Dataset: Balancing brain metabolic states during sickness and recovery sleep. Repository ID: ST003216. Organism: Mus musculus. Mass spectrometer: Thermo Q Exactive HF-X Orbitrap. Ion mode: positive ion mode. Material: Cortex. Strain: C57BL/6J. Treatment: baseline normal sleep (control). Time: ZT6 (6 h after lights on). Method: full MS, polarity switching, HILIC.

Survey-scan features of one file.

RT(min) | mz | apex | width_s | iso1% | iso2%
12.30 | 128.107 | 2.5e6 | 10 | - | -
12.30 | 212.102 | 3.9e5 | 13 | - | -
12.32 | 122.081 | 2.9e6 | 8 | - | -
12.32 | 105.074 | 2.7e5 | 171 | - | -
12.34 | 212.089 | 4.1e5 | 54 | - | -
12.36 | 135.102 | 2.9e6 | 8 | - | -
12.38 | 352.922 | 5.6e5 | 40 | - | -
12.38 | 103.087 | 4.1e5 | 13 | - | -
12.38 | 391.284 | 3.8e5 | 228 | 33 | -
12.40 | 100.112 | 2.1e6 | 16 | - | -
12.40 | 86.060 | 1.4e6 | 296 | - | -
12.40 | 401.879 | 4.6e5 | 21 | - | -
12.40 | 355.909 | 3.0e5 | 12 | - | -
12.42 | 194.085 | 4.0e6 | 7 | - | -
12.42 | 128.107 | 2.4e6 | 17 | - | -
12.43 | 176.967 | 1.2e6 | 13 | - | -
12.45 | 171.113 | 2.9e6 | 41 | - | -
12.45 | 132.102 | 2.7e6 | 33 | - | -
12.45 | 114.066 | 2.4e6 | 29 | - | -
12.45 | 98.984 | 1.8e6 | 15 | - | -
12.45 | 212.090 | 4.8e5 | 12 | - | -
12.47 | 194.084 | 4.0e6 | 8 | - | -
12.47 | 122.081 | 2.8e6 | 17 | - | -
12.49 | 95.997 | 2.8e5 | 11 | - | -
12.57 | 191.139 | 4.5e5 | 10 | - | -
12.58 | 135.102 | 2.9e6 | 10 | - | -
12.58 | 98.984 | 1.7e6 | 9 | - | -
12.58 | 176.951 | 8.7e5 | 36 | - | -
12.58 | 176.991 | 7.9e5 | 6 | - | -
12.58 | 212.069 | 3.1e5 | 36 | - | -
12.58 | 352.879 | 2.9e5 | 37 | - | -
12.64 | 212.102 | 3.4e5 | 9 | - | -
12.66 | 199.987 | 2.8e6 | 27 | - | -
12.70 | 322.077 | 2.5e6 | 10 | 14 | -
12.70 | 304.066 | 2.5e5 | 10 | - | -
12.71 | 194.084 | 3.8e6 | 13 | - | -
12.71 | 171.113 | 2.6e6 | 13 | - | -
12.71 | 116.071 | 4.4e5 | 21 | - | -
12.73 | 135.102 | 2.7e6 | 7 | - | -
12.73 | 711.854 | 2.9e5 | 10 | - | -
12.73 | 219.001 | 2.6e5 | 17 | - | -
12.75 | 122.081 | 2.6e6 | 3 | - | -
12.75 | 133.097 | 4.0e5 | 11 | - | -
12.81 | 161.128 | 4.6e6 | 6 | - | -
12.81 | 122.081 | 3.0e6 | 19 | - | -
12.83 | 171.113 | 2.6e6 | 9 | - | -
12.85 | 114.066 | 2.3e6 | 12 | - | -
12.85 | 124.087 | 2.2e6 | 28 | - | -
12.85 | 72.081 | 5.9e5 | 28 | - | -
12.86 | 246.181 | 4.2e6 | 11 | 11 | -
12.88 | 158.961 | 4.0e6 | 22 | - | -
12.88 | 198.953 | 3.1e6 | 12 | - | -
12.88 | 144.102 | 1.7e6 | 12 | - | -
12.88 | 352.923 | 6.6e5 | 26 | - | -
12.88 | 212.089 | 4.8e5 | 24 | - | -
12.88 | 193.993 | 4.3e5 | 35 | - | -
12.88 | 212.120 | 3.6e5 | 54 | - | -
12.88 | 123.594 | 2.7e5 | 9 | - | -
12.90 | 98.984 | 1.6e6 | 13 | - | -
12.96 | 171.113 | 2.6e6 | 7 | - | -
12.98 | 132.102 | 2.4e6 | 16 | - | -
13.00 | 194.084 | 4.1e6 | 7 | - | -
13.00 | 352.923 | 5.8e5 | 26 | - | -
13.00 | 212.089 | 4.8e5 | 26 | - | -
13.00 | 119.090 | 4.1e5 | 281 | - | -
13.01 | 135.102 | 3.2e6 | 21 | - | -
13.01 | 122.081 | 2.9e6 | 15 | - | -
13.01 | 137.071 | 1.3e6 | 13 | 9 | -
13.09 | 199.987 | 2.3e6 | 12 | - | -
13.09 | 336.915 | 4.7e5 | 8 | - | -
13.09 | 137.060 | 4.2e5 | 44 | - | -
13.09 | 194.003 | 3.7e5 | 20 | - | -
13.11 | 154.086 | 3.4e5 | 44 | - | -
13.13 | 158.961 | 3.6e6 | 11 | - | -
13.13 | 176.952 | 8.6e5 | 19 | - | -
13.13 | 352.923 | 5.8e5 | 18 | - | -
13.13 | 212.070 | 3.4e5 | 25 | - | -
13.13 | 352.882 | 3.2e5 | 27 | - | -
13.13 | 193.976 | 3.0e5 | 27 | - | -
13.16 | 132.102 | 2.4e6 | 4 | - | -
13.20 | 98.984 | 1.5e6 | 6 | - | -
13.22 | 171.113 | 2.6e6 | 10 | - | -
13.22 | 232.165 | 4.0e5 | 11 | - | -
13.22 | 152.071 | 3.1e5 | 48 | - | -
13.24 | 194.084 | 3.9e6 | 16 | - | -
13.28 | 176.990 | 8.0e5 | 15 | - | -
13.28 | 904.770 | 7.6e5 | 119 | - | -
13.28 | 352.988 | 3.1e5 | 19 | - | -
13.28 | 194.019 | 3.0e5 | 16 | - | -
13.29 | 135.102 | 3.1e6 | 16 | - | -
13.29 | 122.081 | 2.8e6 | 11 | - | -
13.29 | 132.102 | 2.3e6 | 10 | - | -
13.29 | 98.984 | 1.6e6 | 7 | - | -
13.29 | 212.120 | 3.5e5 | 17 | - | -
13.31 | 176.967 | 1.1e6 | 26 | - | -
13.31 | 212.089 | 5.0e5 | 24 | - | -
13.33 | 194.085 | 4.2e6 | 6 | - | -
13.33 | 128.107 | 2.1e6 | 11 | - | -
13.33 | 352.923 | 5.4e5 | 15 | - | -
13.35 | 352.923 | 5.4e5 | 24 | - | -
